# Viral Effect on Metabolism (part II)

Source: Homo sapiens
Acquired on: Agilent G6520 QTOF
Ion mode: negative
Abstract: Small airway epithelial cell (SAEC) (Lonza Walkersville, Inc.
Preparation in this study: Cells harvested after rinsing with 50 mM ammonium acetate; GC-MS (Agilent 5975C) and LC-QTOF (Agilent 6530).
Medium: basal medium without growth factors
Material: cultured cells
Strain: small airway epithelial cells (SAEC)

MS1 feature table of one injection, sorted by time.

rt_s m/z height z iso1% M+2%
1953 194.938 1.7e3 - - -
1953 291.098 1.2e3 - - -
1953 194.984 9.4e2 - - -
1954 225.080 1.7e3 - - -
1954 258.920 1.6e3 - - -
1954 119.136 1.1e3 - - -
1954 344.986 1.0e3 - - -
1954 195.035 9.3e2 - - -
1954 213.186 8.6e2 - - -
1955 125.005 1.0e3 - - -
1956 194.905 1.4e3 - - -
1956 352.040 9.6e2 - - -
1956 234.921 8.1e2 - - -
1957 262.075 1.2e3 - - -
1957 207.199 1.2e3 - - -
1959 407.278 9.5e2 - - -
1959 297.024 8.3e2 - - -
1960 249.974 7.5e2 - - -
1961 210.928 1.4e3 - - -
1962 956.974 8.9e2 - - -
1963 262.072 1.2e3 - - -
1964 581.366 1.2e3 - - -
1964 297.154 7.6e2 - - -
1965 233.924 1.1e3 - - -
1966 220.065 1.2e3 - - -
1966 432.260 9.8e2 - - -
1966 119.976 8.6e2 - - -
1966 192.904 7.9e2 - - -
1966 419.243 7.6e2 - - -
1967 291.102 1.2e3 - - -
1967 125.009 8.1e2 - - -
1967 310.903 7.6e2 - - -
1968 351.094 1.3e3 - - -
1968 156.949 1.0e3 - - -
1968 269.243 8.6e2 - - -
1968 461.289 8.4e2 - - -
1969 352.855 1.1e3 - - -
1970 447.272 1.1e3 - - -
1973 194.937 1.1e3 - - -
1973 339.199 8.0e2 - - -
1974 194.905 1.0e3 - - -
1977 210.929 1.4e3 - - -
1977 307.011 1.3e3 - - -
1978 336.895 1.0e3 - - -
1978 984.994 8.2e2 - - -
1978 419.232 7.5e2 - - -
1979 286.102 1.5e3 - - -
1979 297.028 7.7e2 - - -
1979 117.000 7.6e2 - - -
1980 365.264 1.4e3 - - -
1981 183.007 1.2e3 - - -
1983 192.070 1.1e3 - - -
1983 318.149 1.0e3 - - -
1984 334.142 8.3e2 - - -
1985 288.909 1.2e3 - - -
1985 132.936 1.2e3 - - -
1986 307.009 1.2e3 - - -
1988 416.267 1.3e3 - - -
1988 194.058 9.1e2 - - -
1989 286.102 1.5e3 - - -
1991 155.946 1.0e3 - - -
1991 125.007 9.0e2 - - -
1991 234.922 8.8e2 - - -
1992 132.998 1.3e3 - - -
1992 204.915 7.9e2 - - -
1994 156.948 1.0e3 - - -
1996 352.036 1.0e3 - - -
1996 116.996 7.6e2 - - -
1997 325.184 1.2e3 - - -
1997 365.111 9.3e2 - - -
1997 212.073 7.7e2 - - -
1998 211.067 1.0e3 - - -
1999 336.900 9.6e2 - - -
2001 262.074 1.2e3 - - -
2001 271.013 8.7e2 - - -
2002 432.263 9.5e2 - - -
2003 220.064 1.7e3 - - -
2003 312.987 9.2e2 - - -
2004 119.136 1.1e3 - - -
2004 234.921 9.2e2 - - -
2004 116.072 7.8e2 - - -
2005 255.027 1.7e3 - - -
2005 207.200 1.2e3 - - -
2005 194.905 1.0e3 - - -
2005 263.099 8.6e2 - - -
2007 341.027 1.2e3 - - -
2008 344.992 8.1e2 - - -
2009 291.098 1.1e3 - - -
2009 204.912 9.4e2 - - -
2009 228.202 7.7e2 - - -
2010 307.012 1.3e3 - - -
2010 196.996 7.7e2 - - -
2011 365.112 1.2e3 - - -
2011 248.050 1.0e3 - - -
2012 220.067 9.2e2 - - -
2013 212.072 8.5e2 - - -
2013 386.817 8.0e2 - - -
2014 291.104 9.7e2 - - -
2014 339.201 7.8e2 - - -
2015 210.925 1.1e3 - - -
2015 310.899 7.7e2 - - -
2016 234.048 1.2e3 - - -
2017 344.986 1.2e3 - - -
2017 341.032 9.4e2 - - -
2017 188.940 8.4e2 - - -
2018 155.947 1.1e3 - - -
2019 271.012 1.0e3 - - -
2019 461.289 7.7e2 - - -
2020 269.044 9.2e2 - - -
2020 339.197 8.7e2 - - -
2021 377.184 8.0e2 - - -
2022 345.087 9.6e2 - - -
2023 318.148 1.0e3 - - -
2023 287.100 8.0e2 - - -
2024 351.092 1.3e3 - - -
2025 351.094 1.2e3 - - -
2025 116.998 8.1e2 - - -
2025 286.046 7.8e2 - - -
2025 265.027 7.6e2 - - -
2026 248.050 1.3e3 - - -
2026 347.012 8.3e2 - - -
2027 156.948 9.4e2 - - -
2028 365.108 8.1e2 - - -
2029 204.912 1.1e3 - - -
2029 185.154 8.2e2 - - -
2030 192.069 9.4e2 - - -
2030 356.993 7.6e2 - - -
2031 288.912 8.3e2 - - -
2031 293.179 7.6e2 - - -
2032 307.010 1.2e3 - - -
2032 263.101 8.6e2 - - -
2033 211.065 1.4e3 - - -
2033 138.018 9.4e2 - - -
2033 984.995 8.0e2 - - -
2034 580.963 7.9e2 - - -
2035 271.082 1.7e3 - - -
2035 194.905 1.1e3 - - -
2035 336.894 8.4e2 - - -
2036 194.938 1.5e3 - - -
2036 292.891 1.2e3 - - -
2036 388.814 8.7e2 - - -
2037 165.021 1.5e3 - - -
2038 194.986 1.1e3 - - -
2038 316.062 8.8e2 - - -
2038 156.947 8.3e2 - - -
2039 459.315 8.9e2 - - -
2040 98.953 1.3e3 - - -
2041 271.085 1.7e3 1 24 -
2041 253.070 1.6e3 - - -
2042 339.200 8.8e2 - - -
2044 480.967 1.3e3 - - -
2044 430.971 1.3e3 - - -
2044 297.154 8.0e2 - - -
2044 119.976 7.9e2 - - -
2045 269.042 1.2e3 - - -
2046 334.147 8.5e2 - - -
2047 344.988 1.2e3 - - -
2047 271.013 1.1e3 - - -
2047 312.988 9.9e2 - - -
2051 288.910 1.0e3 - - -
2052 210.927 1.5e3 - - -
2052 211.065 1.2e3 - - -
2052 212.074 8.2e2 - - -
2054 882.998 1.2e3 - - -
2054 530.963 1.1e3 - - -
2054 432.262 1.1e3 - - -
2054 297.152 9.6e2 - - -
2054 448.262 9.2e2 - - -
2054 1031.986 9.0e2 1 58 -
2054 1178.242 8.6e2 - - -
2054 407.275 7.9e2 - - -
2054 941.000 7.8e2 - - -
2055 157.032 7.9e2 - - -
2056 334.144 9.3e2 - - -
2057 344.986 1.2e3 - - -
2058 263.101 1.0e3 - - -
2059 220.064 1.2e3 - - -
2059 344.992 9.3e2 - - -
2060 210.924 1.2e3 - - -
2060 156.949 1.0e3 - - -
2062 254.139 7.7e2 - - -
2065 265.026 7.6e2 - - -
2066 325.181 1.3e3 - - -
2066 210.927 1.2e3 - - -
2066 291.103 8.6e2 - - -
2067 352.855 9.1e2 - - -
2068 213.185 8.1e2 - - -
2069 307.011 1.2e3 - - -
2070 188.939 8.7e2 - - -
2070 194.906 8.7e2 - - -
2070 257.242 7.8e2 - - -
2075 365.264 1.3e3 - - -
2076 185.154 8.1e2 - - -
2077 194.984 9.9e2 - - -
2077 194.057 9.0e2 - - -
2078 265.026 9.0e2 - - -
2080 194.931 1.2e3 - - -
2080 984.989 8.4e2 - - -
2081 286.102 1.6e3 - - -
2081 345.086 9.1e2 - - -
2081 388.817 8.1e2 - - -
2082 344.986 9.8e2 - - -
2082 287.102 9.1e2 - - -
2083 250.977 8.1e2 - - -
2084 288.908 9.9e2 - - -
2084 276.048 7.6e2 - - -
2085 311.168 1.4e3 - - -
2086 432.260 8.4e2 - - -
2087 352.038 8.4e2 - - -
2087 194.982 7.7e2 - - -
2088 194.935 1.2e3 - - -
2089 419.240 8.0e2 - - -
2090 194.905 9.6e2 - - -
2090 345.090 7.5e2 - - -
2092 447.278 1.1e3 - - -
2095 132.999 8.1e2 - - -
